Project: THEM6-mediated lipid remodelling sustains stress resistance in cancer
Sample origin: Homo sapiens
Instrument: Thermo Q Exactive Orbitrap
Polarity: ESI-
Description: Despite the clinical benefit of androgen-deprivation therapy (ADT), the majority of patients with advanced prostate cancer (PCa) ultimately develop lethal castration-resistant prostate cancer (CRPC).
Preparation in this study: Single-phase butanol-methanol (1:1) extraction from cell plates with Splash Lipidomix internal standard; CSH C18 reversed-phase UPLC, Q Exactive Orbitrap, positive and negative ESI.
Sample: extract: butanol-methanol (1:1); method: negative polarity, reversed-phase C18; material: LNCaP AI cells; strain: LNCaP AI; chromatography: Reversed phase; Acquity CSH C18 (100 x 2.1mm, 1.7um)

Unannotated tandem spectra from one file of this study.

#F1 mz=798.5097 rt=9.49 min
253.217 28
255.233 12
281.249 100
436.284 8
700.530 33

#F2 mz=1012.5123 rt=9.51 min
126.974 24
130.173 27
267.714 29
333.279 100
543.437 31
794.573 62
956.025 29

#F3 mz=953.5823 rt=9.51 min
78.959 28
96.970 100
176.937 6
194.946 5
743.609 16
855.607 15

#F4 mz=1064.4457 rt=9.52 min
78.959 24
96.969 38
101.900 16
198.918 18
216.928 22
281.249 100
318.877 25
519.804 18
665.550 21
726.546 38
735.174 18
854.302 21

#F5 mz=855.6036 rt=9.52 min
78.959 28
96.970 100
281.249 8
743.607 12

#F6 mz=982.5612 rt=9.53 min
78.959 23
96.970 100
176.936 12
194.947 14

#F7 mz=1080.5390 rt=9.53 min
78.959 32
96.970 100
176.936 20
194.946 20
631.865 5
884.583 16
958.990 4

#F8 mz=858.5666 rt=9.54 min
78.959 21
96.970 100
281.250 34
309.282 24
798.607 11

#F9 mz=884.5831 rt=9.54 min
78.959 30
96.970 100

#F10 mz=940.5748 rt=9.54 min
78.959 27
96.970 26
152.996 52
275.316 7
281.247 33
337.312 100
473.304 41
491.316 12
755.563 62
842.591 15

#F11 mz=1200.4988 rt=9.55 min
96.969 42
101.981 6
108.971 6
192.078 7
197.808 6
198.918 62
216.929 100
314.904 10
438.681 7
596.144 9

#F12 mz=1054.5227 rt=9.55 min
78.959 20
96.969 100
176.936 21
185.035 9
194.946 11
393.080 9
781.857 12
932.626 10
989.668 11

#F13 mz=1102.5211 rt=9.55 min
78.959 35
89.040 6
96.969 59
108.085 6
198.918 85
216.928 100
269.120 6
276.888 7
277.051 6
331.051 6
380.345 6
540.385 7
946.789 7
1036.265 7

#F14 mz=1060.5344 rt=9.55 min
152.996 52
179.150 12
216.929 16
281.247 20
284.713 14
329.399 12
337.310 71
473.304 30
483.249 13
491.316 15
738.310 16
755.563 20
842.596 21
864.577 100

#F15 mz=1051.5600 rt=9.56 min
78.959 23
96.970 100
137.822 16
199.786 18
225.871 15
278.306 16
349.722 16
743.606 18
855.608 63
859.876 18
936.663 18

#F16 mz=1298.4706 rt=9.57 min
96.970 25
126.052 5
176.937 7
198.918 55
216.929 100
314.906 23
361.905 6
407.278 6
630.288 6
934.960 8
940.299 7

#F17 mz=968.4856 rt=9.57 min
90.394 81
96.969 100
181.276 70
237.692 70
677.196 92

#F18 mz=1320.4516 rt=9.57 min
96.970 15
144.155 9
158.186 9
198.918 15
216.928 20
276.335 8
300.865 71
318.877 100
336.886 55
488.070 10
634.166 10
701.135 10
813.419 11
875.809 10

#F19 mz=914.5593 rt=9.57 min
74.993 12
78.959 16
86.904 12
152.996 27
226.834 12
232.042 11
281.248 25
283.264 15
311.295 100
447.289 22
454.749 13
487.720 13
729.544 63
795.679 13
816.575 14

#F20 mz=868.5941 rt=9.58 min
66.098 5
78.959 35
81.069 5
96.970 100
153.926 6
174.114 5
305.245 6
315.687 5
466.466 5
547.570 5
770.558 7

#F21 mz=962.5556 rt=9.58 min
78.959 15
133.924 15
144.919 17
148.958 18
152.996 22
337.311 100
410.929 17
474.811 23
579.710 18
706.793 19
864.583 21

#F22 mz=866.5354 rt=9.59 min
283.264 40
305.249 100
768.558 23

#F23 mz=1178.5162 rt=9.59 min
96.970 100
176.936 33
194.947 35
350.388 7
597.590 8
884.581 35
900.050 8
917.461 8

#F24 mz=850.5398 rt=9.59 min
307.265 100
462.301 10
752.560 24

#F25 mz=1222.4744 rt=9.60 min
84.940 11
90.111 12
168.186 14
180.909 14
198.918 28
203.980 14
216.928 69
221.939 13
300.866 100
318.876 83
336.887 96
497.008 14
705.491 14
1185.619 17

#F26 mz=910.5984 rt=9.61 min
78.959 29
96.970 100

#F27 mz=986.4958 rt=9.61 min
78.959 10
96.970 15
198.918 5
283.265 33
305.249 100
768.560 42
888.517 25

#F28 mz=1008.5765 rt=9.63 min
78.959 36
96.970 100
176.936 13
194.946 10
305.248 10
768.563 5

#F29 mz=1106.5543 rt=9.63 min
78.959 36
96.970 100
176.936 17
194.947 18
305.248 23
768.563 15
910.598 19
990.482 5

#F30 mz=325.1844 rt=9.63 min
63.041 1
102.033 1
108.944 1
183.012 4
325.185 100
